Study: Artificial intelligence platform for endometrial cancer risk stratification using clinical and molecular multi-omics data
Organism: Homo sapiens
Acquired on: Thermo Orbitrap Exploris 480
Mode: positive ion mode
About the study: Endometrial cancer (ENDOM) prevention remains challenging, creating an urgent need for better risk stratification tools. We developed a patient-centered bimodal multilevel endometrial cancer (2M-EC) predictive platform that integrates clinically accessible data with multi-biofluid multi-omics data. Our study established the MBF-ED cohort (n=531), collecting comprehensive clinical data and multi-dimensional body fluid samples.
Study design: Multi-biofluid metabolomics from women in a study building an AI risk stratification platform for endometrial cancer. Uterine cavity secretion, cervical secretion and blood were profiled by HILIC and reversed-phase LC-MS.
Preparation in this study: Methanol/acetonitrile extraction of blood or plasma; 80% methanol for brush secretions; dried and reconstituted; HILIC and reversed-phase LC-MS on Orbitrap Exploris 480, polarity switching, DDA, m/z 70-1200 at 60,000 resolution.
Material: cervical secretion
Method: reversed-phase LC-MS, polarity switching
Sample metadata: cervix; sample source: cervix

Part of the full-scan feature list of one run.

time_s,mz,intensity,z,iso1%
579,640.536,7.2e6,1,38
579,117.110,6.3e6,-,-
579,132.138,1.6e8,-,-
579,742.574,1.0e7,1,49
579,836.616,9.7e6,1,51
581,103.131,2.2e7,-,-
581,358.277,9.4e6,1,25
581,596.510,6.8e6,1,33
582,86.097,3.1e7,-,-
582,100.112,8.4e6,-,-
583,102.128,3.4e8,-,-
583,118.123,1.7e8,1,8
583,132.138,1.7e8,-,-
583,810.601,1.2e8,1,54
583,116.107,8.6e7,-,-
583,88.112,7.0e7,-,-
583,74.060,5.6e7,1,4
583,104.107,1.2e7,-,-
583,72.081,1.1e7,-,-
583,76.076,1.0e7,-,-
583,90.092,1.0e7,-,-
585,429.315,1.2e7,1,28
585,326.342,7.1e7,1,23
585,298.311,3.5e7,1,21
587,74.060,4.6e7,-,-
587,312.326,4.2e7,1,23
589,338.342,3.0e8,1,24
589,118.123,1.7e8,-,-
589,321.315,1.9e7,1,25
589,675.676,1.2e7,1,48
589,72.081,1.0e7,-,-
589,358.277,6.3e6,1,29
592,102.128,3.3e8,1,7
592,132.138,1.8e8,-,-
592,429.315,1.5e7,1,26
592,536.428,1.2e7,1,34
592,90.092,8.9e6,-,-
593,74.060,5.2e7,-,-
593,393.370,1.2e7,1,21
593,72.081,9.9e6,-,-
594,770.605,8.5e6,1,52
595,744.590,1.2e7,1,41
595,372.293,7.4e7,1,25
595,249.254,1.1e7,1,14
595,90.091,9.8e6,-,-
595,263.270,7.6e6,1,18
595,235.238,7.0e6,1,11
597,760.585,1.6e8,1,49
597,76.076,9.9e6,-,-
597,340.357,2.5e7,1,24
601,72.081,9.7e6,-,-
603,786.600,1.5e8,1,49
605,118.122,1.7e8,-,-
605,88.112,6.9e7,-,-
605,76.076,9.6e6,-,-
605,407.385,7.6e7,1,24
611,118.122,1.8e8,1,7
611,74.060,5.3e7,-,-
611,86.097,3.6e7,-,-
611,102.091,2.1e7,-,-
611,812.616,2.0e7,1,51
611,72.081,1.2e7,-,-
611,76.076,1.0e7,-,-
611,90.091,9.9e6,-,-
614,429.373,1.0e7,1,32
614,90.091,9.5e6,-,-
614,76.076,9.2e6,-,-
614,117.110,5.7e6,-,-
615,86.097,2.7e7,-,-
615,806.569,1.6e7,1,51
617,74.060,5.2e7,-,-
617,72.081,1.1e7,-,-
619,780.554,1.2e7,1,49
621,118.122,1.7e8,-,-
621,90.092,9.8e6,-,-
622,764.522,5.9e6,1,46
623,118.122,1.9e8,-,-
623,88.112,7.5e7,-,-
623,74.060,5.2e7,-,-
623,756.554,1.4e7,1,46
623,86.097,3.0e7,-,-
624,782.569,5.1e7,1,49
626,806.569,5.5e7,1,52
631,76.076,1.1e7,-,-
632,701.559,5.8e6,1,47
633,118.122,2.0e8,-,-
633,88.112,8.8e7,-,-
633,379.354,1.7e7,1,22
633,72.081,1.4e7,-,-
634,748.527,2.0e7,1,48
636,74.060,3.5e7,-,-
636,808.584,3.1e7,1,52
637,118.122,2.6e8,-,-
638,74.060,3.1e7,-,-
638,88.112,1.3e8,-,-
638,782.569,1.1e8,1,48
640,132.135,6.6e6,-,-
640,74.060,2.3e7,-,-
641,102.128,5.6e8,1,0
641,133.142,2.5e7,1,3
